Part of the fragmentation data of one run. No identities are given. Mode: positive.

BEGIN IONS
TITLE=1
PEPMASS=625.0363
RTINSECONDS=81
622.0284 100
623.0314 18
540.0056 12
477.9886 5
558.0164 4
393.9696 3
475.9939 3
455.9874 3
413.9756 2
541.0071 2
END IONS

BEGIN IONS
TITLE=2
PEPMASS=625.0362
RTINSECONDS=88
622.0284 100
623.0314 18
540.0051 13
477.9897 5
558.0158 4
475.9939 3
455.9859 3
393.9680 3
415.9704 2
413.9776 2
END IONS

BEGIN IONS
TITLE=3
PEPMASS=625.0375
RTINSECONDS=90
622.0285 100
623.0321 18
540.0061 11
477.9898 5
558.0155 4
475.9930 3
393.9694 3
455.9852 3
413.9761 2
415.9735 2
END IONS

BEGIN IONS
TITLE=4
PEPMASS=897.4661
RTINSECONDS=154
685.3192 100
686.3207 44
897.4725 16
687.3268 7
452.2197 6
234.1103 4
668.2921 4
END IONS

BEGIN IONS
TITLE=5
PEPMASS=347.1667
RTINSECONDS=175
347.1660 100
84.0803 4
86.0964 3
192.0971 3
END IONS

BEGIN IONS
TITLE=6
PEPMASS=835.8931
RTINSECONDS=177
244.1275 100
245.1295 21
147.0737 10
136.0725 8
358.1665 8
252.1113 7
369.1436 5
324.1197 5
807.3801 5
825.3908 5
END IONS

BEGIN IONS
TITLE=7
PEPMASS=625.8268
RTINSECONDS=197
623.0314 100
622.0284 26
624.0360 16
541.0080 8
540.0031 7
393.9693 3
478.9835 3
477.9844 2
455.9908 2
476.9850 2
END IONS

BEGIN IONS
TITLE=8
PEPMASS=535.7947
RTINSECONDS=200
217.1174 100
458.1978 33
218.1226 14
86.0959 11
199.1082 9
441.1638 8
241.1199 7
382.1218 6
459.2070 6
110.0696 6
END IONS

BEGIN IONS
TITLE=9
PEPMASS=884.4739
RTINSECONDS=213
586.3044 100
356.1436 49
455.2150 49
587.3066 30
299.1706 27
884.4754 25
753.3796 24
699.3998 20
227.0998 20
427.2204 16
END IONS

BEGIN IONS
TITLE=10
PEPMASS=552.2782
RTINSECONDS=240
187.1423 100
215.1368 22
110.0691 20
159.0894 18
188.1433 18
374.1805 13
209.1014 12
120.0803 12
249.0964 12
301.1513 10
END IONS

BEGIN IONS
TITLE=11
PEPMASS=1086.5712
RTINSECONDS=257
771.4051 100
1086.5667 74
698.3658 55
772.4029 50
284.1360 49
511.2650 32
826.4271 31
699.3765 26
256.1426 25
383.2064 24
END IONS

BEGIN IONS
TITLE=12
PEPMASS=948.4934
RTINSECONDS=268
486.2688 100
487.2718 31
316.1514 30
631.3065 28
169.0964 27
744.3902 23
948.4890 23
282.1759 18
745.3969 17
318.1766 14
END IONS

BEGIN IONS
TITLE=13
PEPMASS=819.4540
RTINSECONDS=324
819.4523 100
361.0740 26
END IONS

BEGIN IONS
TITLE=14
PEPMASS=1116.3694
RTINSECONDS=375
644.0083 100
495.3465 24
496.3531 13
645.0162 10
497.3572 5
END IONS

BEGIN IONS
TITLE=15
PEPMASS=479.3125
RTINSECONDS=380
479.3108 100
479.2524 5
END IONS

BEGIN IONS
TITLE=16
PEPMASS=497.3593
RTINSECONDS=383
184.0716 100
495.3085 78
497.3590 52
313.2672 13
124.9979 7
175.1420 5
439.3539 5
139.1101 4
163.1435 3
191.1733 3
END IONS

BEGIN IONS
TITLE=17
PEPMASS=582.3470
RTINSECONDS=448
559.3316 100
560.3318 37
577.3408 29
541.3237 19
542.3301 9
561.3369 7
578.3448 5
END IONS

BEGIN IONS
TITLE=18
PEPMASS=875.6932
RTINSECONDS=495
449.3384 100
467.3497 62
450.3419 32
468.3516 16
469.3521 4
451.3450 4
490.3668 3
452.3481 2
END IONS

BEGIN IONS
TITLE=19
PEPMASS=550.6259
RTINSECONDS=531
550.6288 100
299.3491 5
END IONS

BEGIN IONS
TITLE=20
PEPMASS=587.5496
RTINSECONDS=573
587.5480 100
184.8873 4
END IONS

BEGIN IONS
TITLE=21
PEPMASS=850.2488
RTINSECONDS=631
355.0682 100
299.0600 37
356.0721 25
371.0976 25
357.0669 19
285.0090 17
359.0309 17
429.0932 16
281.0473 16
223.0614 16
END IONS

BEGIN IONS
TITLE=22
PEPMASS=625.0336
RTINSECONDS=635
622.0287 100
623.0317 18
540.0061 11
477.9893 5
558.0162 3
393.9698 3
475.9919 2
455.9854 2
541.0106 2
415.9717 2
END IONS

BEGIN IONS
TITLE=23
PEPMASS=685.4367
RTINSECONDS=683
685.4359 100
559.5188 1
END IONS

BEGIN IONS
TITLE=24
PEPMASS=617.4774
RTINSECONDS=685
559.5176 100
560.5159 29
540.0063 26
558.0193 12
561.5148 9
475.9982 9
393.9673 7
477.9775 7
615.5905 6
455.9866 6
END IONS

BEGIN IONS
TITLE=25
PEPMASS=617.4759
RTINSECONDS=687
559.5187 100
540.0088 74
560.5242 51
413.9744 26
477.9857 26
558.0120 17
475.9996 14
331.9561 13
415.9745 11
455.9808 11
END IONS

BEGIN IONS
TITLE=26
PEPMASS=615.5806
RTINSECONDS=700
615.5817 100
226.9493 2
END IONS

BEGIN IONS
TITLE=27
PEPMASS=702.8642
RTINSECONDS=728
226.9492 100
158.9620 22
362.9233 16
294.9354 5
90.9760 4
430.9142 4
227.9514 2
228.9559 1
END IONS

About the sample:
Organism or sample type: Mus musculus
Acquired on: maXis
Sample: material: fecal pellet; treatment: control (no stimulation); latitude and longitude as deposited: 34.15 N, 118.14 W; genotype: ChAT-Cre; method: C18 UHPLC maXis positive; extract: 50% methanol; time: post-injection day 9
Title: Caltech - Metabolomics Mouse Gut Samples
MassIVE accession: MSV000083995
